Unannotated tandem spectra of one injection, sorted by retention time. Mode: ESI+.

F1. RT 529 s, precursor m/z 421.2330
m/z 137.9717, 5 | 146.9811, 15 | 151.1496, 5 | 198.0846, 5 | 221.0554, 8 | 231.0685, 5 | 244.9462, 4 | 252.1209, 5 | 260.9366, 6 | 308.2236, 4 | 321.1499, 11 | 323.1483, 6 | 343.1933, 4 | 349.8354, 4 | 361.1891, 4 | 364.2641, 6 | 368.1972, 4 | 371.2677, 6 | 379.7577, 5 | 389.7525, 5 | 419.1839, 7 | 421.2361, 100

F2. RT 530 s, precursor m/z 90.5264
m/z 77.9997, 43 | 78.9973, 20 | 82.9988, 16 | 87.0050, 100 | 88.0046, 36 | 88.9992, 11

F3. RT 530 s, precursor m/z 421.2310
m/z 84.0426, 4 | 86.1018, 5 | 95.0857, 4 | 132.0060, 5 | 146.9823, 7 | 184.0730, 5 | 221.0449, 4 | 226.9385, 4 | 250.0457, 4 | 321.1430, 11 | 322.1473, 5 | 330.8681, 5 | 334.1816, 4 | 335.1663, 6 | 362.2566, 6 | 366.7260, 5 | 371.2636, 4 | 377.3886, 4 | 389.2575, 4 | 405.2337, 4 | 419.1800, 17 | 421.2313, 100

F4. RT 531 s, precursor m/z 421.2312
m/z 136.9278, 48 | 147.1194, 37 | 194.9830, 34 | 225.0288, 33 | 240.9247, 34 | 248.0267, 38 | 283.8323, 30 | 327.1132, 40 | 339.1458, 36 | 340.3279, 37 | 341.7961, 33 | 344.9352, 39 | 353.0513, 32 | 358.2271, 31 | 362.2651, 33 | 367.1926, 49 | 380.0069, 32 | 383.1682, 56 | 390.2600, 34 | 398.8295, 29 | 419.1826, 100 | 421.2286, 43

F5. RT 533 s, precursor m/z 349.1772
m/z 134.0187, 13 | 136.0652, 6 | 140.8945, 7 | 176.9208, 13 | 184.8880, 11 | 184.9349, 9 | 187.9964, 6 | 191.8712, 6 | 241.1933, 14 | 246.0573, 7 | 249.9323, 8 | 264.8668, 9 | 304.9227, 7 | 305.9667, 9 | 313.0916, 6 | 314.9824, 8 | 318.9796, 10 | 319.0594, 11 | 321.8811, 9 | 329.1401, 8 | 347.2459, 13 | 349.1772, 100

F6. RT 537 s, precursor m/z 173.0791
m/z 85.0768, 9 | 87.0467, 8 | 90.9015, 5 | 109.9665, 4 | 131.9301, 10 | 133.9305, 5 | 145.0724, 10 | 145.1312, 8 | 150.0429, 9 | 153.0173, 5 | 154.9708, 7 | 155.9760, 9 | 156.9729, 5 | 163.9781, 8 | 167.9704, 15 | 173.0793, 100

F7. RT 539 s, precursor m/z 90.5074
m/z 77.9996, 24 | 78.9990, 22 | 87.0046, 100 | 88.0058, 43 | 88.0236, 14 | 89.0023, 11

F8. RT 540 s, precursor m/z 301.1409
m/z 158.9288, 4 | 183.9616, 6 | 187.9859, 7 | 196.8647, 6 | 196.9956, 8 | 217.8858, 7 | 220.0259, 6 | 224.0021, 11 | 230.0349, 6 | 233.9290, 9 | 243.1550, 8 | 271.9435, 8 | 276.9418, 5 | 278.9076, 4 | 278.9365, 7 | 279.8678, 7 | 279.9126, 5 | 283.1873, 7 | 297.0644, 14 | 299.1490, 6 | 301.1436, 100

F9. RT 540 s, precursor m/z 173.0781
m/z 82.0251, 7 | 92.9068, 14 | 103.0025, 21 | 116.0679, 11 | 125.9901, 10 | 128.0371, 16 | 131.9285, 12 | 142.0242, 13 | 153.9619, 8 | 167.9474, 11 | 173.0768, 100

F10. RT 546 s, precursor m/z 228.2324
m/z 98.9748, 12 | 109.0993, 9 | 113.9611, 7 | 116.9833, 8 | 140.0037, 20 | 144.9972, 21 | 148.0838, 10 | 156.1026, 8 | 158.0094, 24 | 158.0949, 10 | 162.9919, 6 | 173.0607, 9 | 177.0211, 8 | 187.0018, 11 | 187.9827, 6 | 197.9648, 18 | 199.9565, 10 | 204.0166, 19 | 204.0377, 11 | 209.1556, 7 | 217.9355, 8 | 228.2325, 100

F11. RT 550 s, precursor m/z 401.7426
m/z 125.0065, 17 | 136.0610, 19 | 164.9451, 18 | 199.1451, 18 | 210.0625, 12 | 228.0888, 17 | 239.0025, 14 | 293.1027, 17 | 339.2182, 16 | 357.6808, 15 | 367.1957, 100 | 368.1967, 23 | 371.2646, 29 | 377.7515, 13 | 379.2552, 15 | 380.2479, 34 | 380.7525, 39 | 387.0648, 17 | 389.7511, 16 | 390.2573, 16 | 399.7747, 13 | 401.7379, 51

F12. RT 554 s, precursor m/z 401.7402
m/z 154.9308, 14 | 184.0747, 31 | 197.9871, 22 | 200.8536, 13 | 240.0575, 12 | 253.1319, 12 | 277.9007, 18 | 339.2181, 28 | 359.1916, 14 | 361.2047, 17 | 363.9488, 14 | 367.1956, 100 | 368.1931, 26 | 369.1970, 12 | 370.7464, 20 | 372.2820, 13 | 379.2545, 39 | 380.2690, 17 | 380.7598, 12 | 388.2586, 14 | 389.2651, 18 | 401.7427, 35

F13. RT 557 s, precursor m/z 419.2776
m/z 108.0443, 4 | 167.0220, 4 | 177.1314, 5 | 180.9587, 5 | 181.0211, 5 | 183.8674, 7 | 184.0741, 6 | 203.0188, 7 | 203.9888, 4 | 261.7797, 5 | 309.1694, 5 | 327.9075, 5 | 337.1752, 5 | 338.9056, 5 | 339.2315, 5 | 357.1404, 7 | 367.1877, 5 | 371.2664, 8 | 383.1840, 5 | 404.9005, 5 | 417.7710, 5 | 419.2801, 100

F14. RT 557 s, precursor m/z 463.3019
m/z 192.9572, 12 | 229.1184, 5 | 236.8541, 5 | 239.8690, 5 | 259.9999, 5 | 263.2450, 5 | 263.8725, 5 | 283.0216, 5 | 302.0497, 5 | 316.1062, 5 | 341.1947, 5 | 342.2258, 6 | 367.2017, 5 | 368.2044, 5 | 394.9248, 4 | 395.8648, 6 | 406.7273, 5 | 409.7519, 5 | 413.2190, 5 | 414.7617, 5 | 421.2081, 6 | 463.3024, 100

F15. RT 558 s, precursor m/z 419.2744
m/z 119.0807, 8 | 124.9993, 8 | 150.0222, 7 | 171.0776, 9 | 187.0054, 7 | 194.9721, 7 | 197.9140, 7 | 199.0927, 7 | 217.9992, 9 | 275.1346, 8 | 278.0626, 7 | 281.0985, 7 | 326.8491, 8 | 329.8950, 7 | 330.6936, 7 | 338.7523, 7 | 356.1536, 8 | 371.2652, 8 | 394.0467, 7 | 399.7511, 7 | 400.2626, 9 | 419.2739, 100

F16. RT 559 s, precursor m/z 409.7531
m/z 95.0839, 13 | 124.9965, 10 | 147.0168, 13 | 163.0182, 11 | 213.8551, 10 | 270.1646, 12 | 296.9150, 13 | 306.7453, 13 | 317.8761, 17 | 319.1907, 12 | 320.2003, 14 | 330.9234, 11 | 340.2267, 12 | 341.1785, 100 | 341.2375, 16 | 363.9890, 10 | 371.2779, 19 | 371.7668, 11 | 399.3492, 15 | 407.2256, 13 | 408.1379, 10 | 409.7524, 34

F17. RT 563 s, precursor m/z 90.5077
m/z 77.9999, 28 | 78.9996, 13 | 87.0045, 100 | 88.0044, 10

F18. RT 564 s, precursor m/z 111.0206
m/z 77.9989, 28 | 78.0726, 17 | 78.9996, 27 | 80.0044, 18 | 82.9985, 19 | 87.0044, 62 | 88.0043, 100 | 91.0068, 18 | 92.9425, 12 | 93.0049, 19 | 96.0098, 84 | 97.0106, 94 | 97.1364, 8 | 98.0080, 33 | 99.0135, 20 | 100.0141, 99 | 101.0066, 23 | 106.1360, 7 | 109.0192, 33 | 111.0194, 43

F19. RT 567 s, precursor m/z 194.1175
m/z 89.0629, 8 | 107.0492, 8 | 117.9381, 8 | 121.0313, 9 | 135.0459, 16 | 152.9565, 10 | 171.0302, 6 | 173.9878, 8 | 191.0644, 8 | 192.1023, 10 | 194.1187, 100

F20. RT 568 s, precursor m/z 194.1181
m/z 89.0587, 10 | 121.1004, 11 | 125.9620, 12 | 133.9686, 10 | 135.0443, 6 | 136.0504, 8 | 150.0680, 10 | 150.9357, 10 | 161.9843, 12 | 171.0041, 11 | 192.0144, 10 | 194.1205, 100

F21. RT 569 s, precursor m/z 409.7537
m/z 86.0905, 11 | 151.0119, 12 | 163.0166, 15 | 184.0722, 33 | 198.9613, 11 | 234.9529, 11 | 243.0571, 15 | 256.0202, 11 | 257.0918, 11 | 266.9799, 14 | 272.9590, 13 | 319.1985, 26 | 324.7462, 11 | 336.1505, 14 | 337.2062, 18 | 341.1170, 12 | 341.1799, 100 | 362.2579, 19 | 365.2624, 11 | 371.2641, 30 | 371.7713, 19 | 385.1789, 14

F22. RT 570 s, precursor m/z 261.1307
m/z 115.9646, 11 | 139.9994, 11 | 185.8890, 8 | 187.9219, 10 | 192.1506, 9 | 195.9841, 13 | 204.0168, 10 | 214.8633, 7 | 219.9795, 12 | 221.8158, 10 | 222.7828, 7 | 237.0385, 5 | 261.1289, 100

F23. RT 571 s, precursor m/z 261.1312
m/z 131.0008, 13 | 133.0454, 10 | 140.8989, 12 | 146.8996, 8 | 176.8958, 13 | 176.9198, 10 | 180.8573, 8 | 180.9982, 5 | 191.8816, 16 | 192.9054, 11 | 201.0570, 6 | 208.8845, 10 | 225.0482, 14 | 233.0987, 10 | 257.8545, 6 | 259.2795, 8 | 261.1275, 100

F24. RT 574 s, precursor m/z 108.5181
m/z 77.9987, 65 | 81.9368, 55 | 82.9984, 62 | 87.0039, 100 | 87.0262, 27 | 88.0047, 47 | 90.9891, 64

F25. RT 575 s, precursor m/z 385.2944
m/z 98.9859, 5 | 121.0995, 6 | 134.9967, 5 | 152.8607, 11 | 180.9586, 6 | 184.0725, 7 | 237.1091, 5 | 249.9057, 5 | 254.9276, 7 | 258.0219, 8 | 266.9718, 5 | 288.8553, 5 | 289.9294, 7 | 300.8758, 8 | 309.0977, 8 | 314.9706, 5 | 327.1972, 5 | 337.2026, 7 | 346.2053, 5 | 352.7640, 7 | 372.2769, 8 | 385.2921, 100

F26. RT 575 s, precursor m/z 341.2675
m/z 84.0902, 18 | 107.0837, 12 | 133.0932, 12 | 164.9695, 10 | 174.9040, 10 | 181.0293, 10 | 184.0769, 26 | 185.0787, 10 | 207.0139, 13 | 209.8708, 9 | 214.1039, 10 | 245.0031, 14 | 248.9327, 14 | 265.0120, 11 | 273.1884, 10 | 294.9621, 13 | 316.0817, 11 | 321.2165, 14 | 321.2740, 10 | 336.9592, 21 | 337.8406, 12 | 341.2658, 100

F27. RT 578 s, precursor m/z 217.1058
m/z 104.8558, 7 | 118.0507, 3 | 132.9579, 7 | 133.9244, 11 | 135.9220, 5 | 138.9792, 4 | 151.9380, 9 | 158.0947, 6 | 160.0853, 5 | 174.9596, 7 | 175.9002, 5 | 176.9774, 13 | 193.0013, 7 | 194.8761, 4 | 217.1071, 100

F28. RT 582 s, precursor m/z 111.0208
m/z 77.9987, 25 | 78.9856, 14 | 79.0009, 47 | 79.0182, 18 | 79.9967, 12 | 82.9980, 17 | 83.9995, 26 | 87.0046, 100 | 88.0048, 91 | 89.0202, 16 | 92.0053, 22 | 93.0008, 31 | 93.0437, 8 | 96.0089, 20 | 97.0090, 62 | 98.0027, 25 | 99.0144, 25 | 100.0130, 44 | 101.0101, 10 | 104.0292, 16 | 107.0747, 6 | 111.0185, 18

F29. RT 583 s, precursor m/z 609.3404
m/z 123.1166, 4 | 177.1313, 3 | 293.1146, 4 | 339.7166, 4 | 346.7852, 3 | 395.0052, 4 | 397.3859, 4 | 413.3220, 4 | 425.3241, 5 | 474.2157, 3 | 475.1267, 3 | 478.3396, 3 | 483.3308, 6 | 520.8288, 4 | 529.7449, 4 | 531.5876, 4 | 540.8697, 6 | 562.8710, 4 | 565.1368, 3 | 586.3736, 4 | 607.3574, 4 | 609.3442, 100

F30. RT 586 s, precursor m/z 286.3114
m/z 85.1000, 15 | 116.9722, 18 | 171.0755, 10 | 176.9256, 10 | 176.9450, 11 | 193.9701, 14 | 212.8652, 11 | 212.9997, 14 | 213.8701, 13 | 221.8691, 12 | 230.9056, 5 | 238.9258, 13 | 256.9398, 10 | 260.1495, 9 | 260.8913, 9 | 262.9206, 8 | 268.2778, 19 | 282.9383, 9 | 284.3309, 53 | 286.3152, 100

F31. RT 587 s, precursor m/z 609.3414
m/z 84.0450, 4 | 98.9873, 4 | 123.0576, 4 | 136.9235, 5 | 184.0821, 4 | 217.9647, 6 | 270.0563, 4 | 294.1706, 4 | 314.2206, 5 | 325.2668, 4 | 372.8209, 4 | 400.3109, 4 | 446.7096, 4 | 516.2922, 5 | 534.1145, 5 | 541.0240, 7 | 547.8029, 5 | 565.8168, 5 | 566.6934, 5 | 588.2614, 4 | 607.3286, 11 | 609.3458, 100

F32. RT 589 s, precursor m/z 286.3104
m/z 141.9707, 5 | 152.9326, 9 | 202.8927, 7 | 217.8891, 5 | 232.8556, 7 | 245.8835, 9 | 249.2144, 8 | 251.2138, 5 | 261.8855, 6 | 277.9687, 8 | 279.9098, 7 | 284.2718, 6 | 284.3338, 14 | 286.3127, 100

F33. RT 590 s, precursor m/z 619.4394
m/z 155.1005, 10 | 156.0913, 14 | 199.1518, 9 | 276.9197, 10 | 321.1234, 10 | 330.9072, 13 | 394.7512, 11 | 433.1756, 9 | 475.9958, 9 | 497.6957, 12 | 498.6521, 9 | 527.7166, 9 | 530.2457, 12 | 536.9025, 10 | 538.2924, 16 | 565.2322, 11 | 569.4318, 12 | 577.2545, 11 | 606.3834, 11 | 609.1746, 12 | 612.6598, 10 | 619.4435, 100

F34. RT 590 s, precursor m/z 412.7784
m/z 86.0971, 15 | 128.0116, 15 | 156.9846, 16 | 160.1207, 16 | 239.9407, 13 | 261.8673, 14 | 297.1803, 15 | 303.1211, 14 | 319.1880, 16 | 321.2109, 15 | 332.2327, 17 | 337.1991, 100 | 341.1901, 35 | 342.1802, 15 | 345.2024, 16 | 371.2671, 53 | 371.7664, 17 | 380.2664, 16 | 404.2746, 18 | 406.2231, 13 | 410.2693, 34 | 412.7818, 32

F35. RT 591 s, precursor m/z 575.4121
m/z 91.0942, 6 | 157.9525, 6 | 163.0082, 7 | 256.9388, 8 | 353.0789, 9 | 405.9766, 6 | 412.7754, 7 | 412.9649, 8 | 418.2495, 8 | 434.3716, 13 | 451.8253, 6 | 478.3270, 7 | 500.6992, 7 | 506.3609, 9 | 513.7823, 8 | 515.8912, 6 | 519.9901, 8 | 529.2869, 8 | 535.1524, 7 | 573.2466, 7 | 573.8013, 7 | 575.4151, 100

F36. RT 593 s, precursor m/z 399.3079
m/z 123.1175, 5 | 126.9485, 4 | 132.8992, 8 | 184.0707, 10 | 228.9738, 4 | 241.1006, 6 | 246.1304, 5 | 265.0738, 5 | 274.0166, 6 | 317.8079, 5 | 346.1367, 6 | 350.9477, 6 | 356.8545, 4 | 367.1947, 15 | 368.1964, 5 | 369.8026, 4 | 371.2411, 4 | 371.7675, 5 | 379.9875, 5 | 380.2584, 6 | 390.2528, 4 | 399.3109, 100

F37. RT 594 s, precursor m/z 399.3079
m/z 137.0596, 4 | 184.0762, 19 | 185.0488, 4 | 260.1220, 4 | 319.2070, 5 | 321.1727, 4 | 337.2251, 4 | 339.2027, 6 | 341.6519, 4 | 355.2076, 5 | 367.1991, 19 | 368.1953, 8 | 378.9478, 5 | 379.7529, 5 | 380.8015, 5 | 386.0963, 5 | 389.2592, 9 | 389.7602, 7 | 390.2117, 4 | 390.2490, 6 | 391.2547, 4 | 399.3069, 100

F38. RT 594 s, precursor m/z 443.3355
m/z 133.9997, 5 | 136.9312, 3 | 211.8479, 5 | 229.1774, 4 | 229.9124, 6 | 236.9758, 4 | 248.8896, 4 | 254.0434, 3 | 264.2146, 5 | 285.1165, 4 | 293.0903, 4 | 296.1956, 3 | 303.0352, 3 | 337.1672, 4 | 337.2050, 13 | 338.2069, 5 | 367.1849, 4 | 403.3454, 6 | 408.7310, 4 | 410.2450, 3 | 412.7939, 3 | 443.3363, 100

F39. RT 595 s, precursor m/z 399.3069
m/z 139.0857, 12 | 153.0497, 8 | 159.0123, 8 | 167.0049, 9 | 184.0768, 10 | 197.9367, 7 | 248.0625, 7 | 252.0610, 8 | 337.2052, 24 | 338.2092, 7 | 340.9621, 8 | 349.8124, 7 | 362.0617, 12 | 367.1965, 17 | 371.2715, 9 | 372.2439, 12 | 374.8716, 8 | 378.7473, 8 | 381.2574, 13 | 384.3308, 7 | 397.2138, 8 | 399.3089, 100

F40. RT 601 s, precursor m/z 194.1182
m/z 80.9469, 9 | 89.0591, 5 | 97.0652, 8 | 124.0863, 5 | 128.9624, 6 | 135.0433, 11 | 150.1022, 8 | 153.9757, 6 | 164.9718, 6 | 167.1510, 5 | 170.0127, 7 | 172.9841, 11 | 176.0212, 6 | 176.0722, 6 | 177.0871, 9 | 183.0256, 7 | 194.1206, 100

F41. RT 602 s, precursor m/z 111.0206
m/z 78.9988, 16 | 82.9954, 5 | 83.9980, 8 | 87.0052, 32 | 88.0049, 100 | 89.0023, 13 | 96.0129, 19 | 97.0104, 64 | 97.9841, 9 | 98.0176, 11 | 99.0159, 21 | 100.0132, 22 | 100.9197, 3 | 101.0083, 7 | 106.0172, 5 | 109.0182, 14 | 111.0179, 7

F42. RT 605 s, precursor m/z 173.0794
m/z 86.0948, 8 | 124.9582, 8 | 131.9296, 12 | 132.9553, 13 | 133.9259, 4 | 137.9649, 9 | 138.9707, 8 | 150.9686, 10 | 151.9399, 7 | 153.0243, 9 | 153.9629, 16 | 173.0785, 100

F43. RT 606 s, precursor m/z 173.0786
m/z 130.0616, 9 | 131.9291, 7 | 132.9554, 5 | 133.9299, 6 | 140.9070, 10 | 145.0973, 6 | 145.9638, 7 | 149.9608, 3 | 155.0287, 8 | 155.9772, 12 | 173.0783, 100

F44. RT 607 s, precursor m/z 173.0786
m/z 113.9630, 10 | 129.9712, 7 | 130.0577, 15 | 131.9325, 8 | 133.9284, 6 | 135.9872, 9 | 149.9492, 10 | 153.9576, 6 | 173.0802, 100

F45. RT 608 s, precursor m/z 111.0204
m/z 79.0013, 31 | 79.9985, 11 | 83.9957, 39 | 87.0042, 23 | 88.0053, 74 | 89.0055, 10 | 90.0122, 9 | 91.0050, 20 | 92.0489, 7 | 97.0109, 65 | 97.9841, 11 | 98.0010, 17 | 100.0131, 100 | 101.0131, 8 | 106.0176, 12 | 107.0142, 11 | 109.0210, 36 | 111.0214, 17

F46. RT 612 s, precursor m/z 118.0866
m/z 104.0168, 10 | 118.0867, 100

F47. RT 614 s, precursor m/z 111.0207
m/z 74.9393, 8 | 78.9993, 37 | 79.9958, 11 | 82.9380, 19 | 87.0062, 57 | 88.0036, 75 | 89.0051, 20 | 91.0106, 12 | 96.0101, 19 | 97.0100, 100 | 99.0124, 21 | 99.0995, 16 | 99.9522, 9 | 100.0142, 91 | 106.0154, 8 | 109.0189, 74 | 111.0204, 27

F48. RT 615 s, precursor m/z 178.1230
m/z 119.0526, 16 | 135.9260, 13 | 140.9946, 3 | 155.9793, 9 | 178.1241, 100

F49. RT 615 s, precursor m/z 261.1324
m/z 116.0026, 5 | 132.0731, 11 | 156.8786, 5 | 179.8772, 5 | 201.0284, 6 | 210.8860, 5 | 216.1042, 6 | 219.0112, 14 | 226.9893, 11 | 230.8697, 7 | 244.1120, 6 | 259.2820, 6 | 261.1318, 100

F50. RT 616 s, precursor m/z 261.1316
m/z 132.9659, 4 | 140.9966, 7 | 143.0856, 5 | 163.1011, 8 | 170.9824, 8 | 176.0904, 9 | 180.8721, 6 | 187.9019, 8 | 206.1203, 5 | 228.9612, 8 | 228.9878, 3 | 241.8867, 7 | 261.1305, 100

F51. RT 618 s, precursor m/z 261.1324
m/z 161.1072, 13 | 202.1369, 6 | 220.9700, 13 | 221.9635, 10 | 254.9113, 7 | 261.1314, 100

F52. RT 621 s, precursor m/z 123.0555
m/z 78.0329, 3 | 81.0525, 3 | 88.0241, 2 | 96.0448, 4 | 99.9497, 2 | 105.0680, 2 | 123.0564, 100

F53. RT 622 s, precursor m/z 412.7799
m/z 86.0963, 19 | 113.0642, 13 | 123.9399, 16 | 124.9899, 15 | 137.0075, 13 | 163.0170, 23 | 168.9994, 17 | 189.0128, 13 | 195.0647, 14 | 198.0342, 19 | 205.0221, 14 | 226.9034, 17 | 240.0949, 13 | 319.2011, 18 | 337.2072, 100 | 338.2140, 25 | 344.1826, 14 | 345.2192, 14 | 361.8613, 13 | 362.7573, 15 | 367.1824, 17 | 390.7487, 17

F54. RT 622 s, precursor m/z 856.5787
m/z 87.0982, 9 | 104.1161, 10 | 146.9804, 14 | 155.0179, 11 | 184.0751, 38 | 313.2665, 12 | 497.2661, 10 | 550.3207, 9 | 556.3435, 9 | 599.5195, 32 | 610.8862, 9 | 651.5336, 18 | 671.5069, 13 | 673.5211, 32 | 674.5201, 29 | 710.1922, 11 | 780.9821, 9 | 797.4553, 11 | 797.5188, 9 | 798.5057, 13 | 800.5306, 11 | 856.5871, 100

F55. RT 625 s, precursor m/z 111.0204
m/z 78.9999, 79 | 83.9958, 25 | 85.0700, 10 | 87.0062, 55 | 88.0035, 100 | 89.0027, 14 | 90.9456, 16 | 97.0087, 45 | 98.0047, 19 | 99.0147, 33 | 99.0574, 10 | 100.0136, 90 | 101.0103, 83 | 106.0172, 36 | 109.0048, 31 | 109.0209, 74

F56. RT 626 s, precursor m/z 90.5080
m/z 78.9997, 57 | 83.9982, 28 | 86.9922, 9 | 87.0048, 11 | 88.0046, 100

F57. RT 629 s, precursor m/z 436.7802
m/z 152.1170, 13 | 164.0132, 19 | 184.0674, 11 | 191.0391, 15 | 199.1538, 15 | 205.9005, 15 | 228.0280, 14 | 231.0301, 11 | 239.1521, 10 | 261.9271, 12 | 264.9261, 11 | 309.1333, 12 | 342.9652, 13 | 363.1306, 10 | 367.1964, 100 | 368.1929, 16 | 380.9789, 16 | 384.3520, 13 | 393.7592, 10 | 398.9375, 10 | 406.7402, 12 | 434.8141, 17

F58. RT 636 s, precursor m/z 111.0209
m/z 78.9997, 78 | 79.9972, 16 | 83.9975, 25 | 84.9917, 6 | 85.9934, 11 | 87.0077, 13 | 88.0057, 100 | 93.0023, 5 | 97.0115, 88 | 98.0091, 24 | 100.0152, 24 | 100.9468, 8 | 101.0125, 11 | 107.0144, 15 | 109.0163, 18

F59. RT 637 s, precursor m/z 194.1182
m/z 110.9136, 10 | 135.0476, 48 | 137.0337, 5 | 151.1012, 34 | 152.0885, 12 | 154.9724, 8 | 171.9420, 9 | 194.1188, 100

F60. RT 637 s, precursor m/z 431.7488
m/z 86.0974, 67 | 125.0009, 24 | 163.0142, 20 | 167.0056, 18 | 167.9945, 17 | 177.0205, 23 | 183.0369, 23 | 184.0737, 100 | 189.0037, 32 | 190.9923, 19 | 211.0191, 19 | 215.0205, 19 | 225.0177, 17 | 231.0013, 19 | 231.0418, 22 | 231.0736, 19 | 240.0963, 24 | 249.0385, 17 | 278.0718, 16 | 385.1807, 24 | 415.1242, 17 | 419.2558, 36

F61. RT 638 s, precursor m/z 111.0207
m/z 77.9991, 12 | 83.9945, 7 | 88.0038, 100 | 89.0024, 13 | 93.0038, 17 | 97.0105, 32 | 100.0117, 26 | 101.0135, 15 | 109.0191, 51

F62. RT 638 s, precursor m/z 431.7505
m/z 86.0967, 47 | 124.9993, 36 | 163.0150, 27 | 164.9974, 32 | 179.0046, 20 | 180.9789, 29 | 181.0260, 26 | 183.0343, 22 | 184.0748, 100 | 199.0011, 35 | 205.0155, 20 | 211.0256, 44 | 217.0164, 22 | 219.0091, 27 | 229.0181, 18 | 237.0436, 39 | 239.0299, 32 | 272.9926, 19 | 275.0578, 19 | 370.9603, 18 | 382.1705, 67 | 385.1661, 26

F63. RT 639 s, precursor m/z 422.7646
m/z 86.0971, 17 | 121.1020, 4 | 137.1385, 5 | 145.0332, 5 | 159.0457, 5 | 163.0167, 11 | 166.9926, 6 | 171.1260, 8 | 256.0830, 4 | 295.1895, 7 | 313.2050, 6 | 331.2167, 4 | 332.2363, 5 | 337.1729, 6 | 343.2096, 4 | 367.1967, 100 | 368.2035, 10 | 371.2699, 4 | 375.1438, 4 | 419.2539, 13 | 421.2568, 18 | 422.7590, 48

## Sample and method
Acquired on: maXis
Run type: blank
Data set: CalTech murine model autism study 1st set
